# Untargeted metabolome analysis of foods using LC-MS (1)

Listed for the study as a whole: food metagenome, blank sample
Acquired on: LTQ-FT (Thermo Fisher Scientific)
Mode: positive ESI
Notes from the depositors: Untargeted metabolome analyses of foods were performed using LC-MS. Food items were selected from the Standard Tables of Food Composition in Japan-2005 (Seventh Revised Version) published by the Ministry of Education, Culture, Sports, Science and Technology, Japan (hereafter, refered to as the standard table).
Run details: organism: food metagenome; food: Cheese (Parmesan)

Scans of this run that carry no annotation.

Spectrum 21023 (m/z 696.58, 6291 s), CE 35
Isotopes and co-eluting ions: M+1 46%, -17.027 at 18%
365.3952, 4
381.4039, 3
383.3729, 23
397.4135, 43
409.4202, 31
411.4561, 2
423.4211, 42
451.3940, 2
491.2791, 2
495.5883, 2
519.4210, 2
563.5947, 10
591.4868, 100
619.6689, 3
664.4412, 3
665.5234, 2
678.4697, 5
679.2940, 39

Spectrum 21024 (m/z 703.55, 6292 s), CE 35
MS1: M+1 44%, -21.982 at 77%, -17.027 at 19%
293.2654, 14
294.2670, 9
295.2473, 11
319.3162, 6
320.2270, 16
321.3292, 19
383.3522, 6
409.4772, 6
411.4797, 5
419.3430, 10
420.4147, 7
421.3760, 28
431.4789, 9
446.4551, 13
447.5034, 16
475.3044, 27
531.6119, 6
575.5493, 6
586.5307, 14
587.5590, 41
614.6033, 72
615.6318, 100

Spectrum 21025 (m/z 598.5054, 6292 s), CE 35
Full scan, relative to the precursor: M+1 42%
299.1968, 89
325.2662, 9
327.3139, 13
353.3123, 8
355.3503, 11
381.4421, 6
409.4885, 42
411.4486, 5
437.4297, 2
465.4985, 15
493.5102, 100
579.6223, 2
580.9930, 5
581.6038, 20

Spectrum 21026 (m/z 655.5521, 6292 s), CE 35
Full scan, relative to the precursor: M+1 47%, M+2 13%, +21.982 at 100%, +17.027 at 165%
201.0702, 37
327.2558, 25
329.2438, 19
361.7013, 14
381.3984, 14
385.2493, 78
425.5019, 18
432.9530, 18
483.5043, 100
493.3998, 19
495.9550, 47
511.5533, 49
525.4905, 54
540.0289, 36
552.2357, 23
581.2540, 20
609.9031, 13
623.0796, 14
623.7435, 34
625.8355, 17
637.6182, 79
638.7431, 24

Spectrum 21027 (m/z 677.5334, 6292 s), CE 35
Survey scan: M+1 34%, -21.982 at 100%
293.2209, 13
294.3354, 11
295.3387, 29
323.3168, 3
383.4213, 9
384.3973, 3
405.1850, 12
419.3843, 9
420.4782, 25
421.3409, 81
449.4039, 14
516.3315, 6
518.7758, 4
561.0272, 5
561.6910, 18
567.5588, 3
587.8571, 13
588.7158, 47
589.5969, 100
616.5275, 4
617.6650, 10
659.7302, 3

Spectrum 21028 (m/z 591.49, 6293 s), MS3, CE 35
182.6379, 18
201.2893, 13
207.1185, 23
217.1786, 49
225.4225, 8
227.5191, 9
235.2530, 48
243.3753, 48
247.4042, 8
253.0576, 100
261.3085, 32
265.0572, 14
271.0738, 16
279.1962, 92
281.2913, 10
297.4821, 11
321.1609, 11
337.3757, 9
339.3748, 9
355.5541, 14
387.4681, 6
499.1147, 5

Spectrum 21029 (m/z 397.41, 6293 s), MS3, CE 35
123.1330, 5
125.0765, 5
132.8870, 3
134.8815, 3
141.0970, 12
147.1840, 3
149.1309, 3
151.1424, 11
152.6675, 3
160.8101, 7
179.3042, 6
183.2500, 7
207.2146, 15
217.2317, 50
235.1862, 42
253.2128, 100
271.1829, 16
281.1183, 11
285.2535, 4

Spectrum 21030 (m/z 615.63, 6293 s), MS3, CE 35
291.3785, 30
295.6814, 36
302.3494, 77
319.3040, 10
333.1019, 100
434.6833, 19
559.7206, 23

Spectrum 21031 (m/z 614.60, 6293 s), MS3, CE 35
293.3917, 100
301.3966, 39
320.3439, 64
348.1913, 22
557.5934, 54
558.8764, 18

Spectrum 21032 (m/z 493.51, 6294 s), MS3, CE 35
149.5651, 15
152.8403, 10
155.2800, 19
165.3429, 17
183.2513, 10
187.0613, 10
205.1472, 4
227.3294, 5
229.2821, 62
236.8863, 11
247.3823, 100
257.0969, 9
265.3370, 54
303.5101, 7
321.4911, 13

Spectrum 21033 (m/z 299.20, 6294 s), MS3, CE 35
95.0687, 4
126.7961, 10
137.1453, 6
154.9909, 100
173.0410, 2

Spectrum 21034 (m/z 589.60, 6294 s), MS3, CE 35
279.2053, 100
294.1310, 18
294.8401, 26
295.4797, 72
335.4630, 43
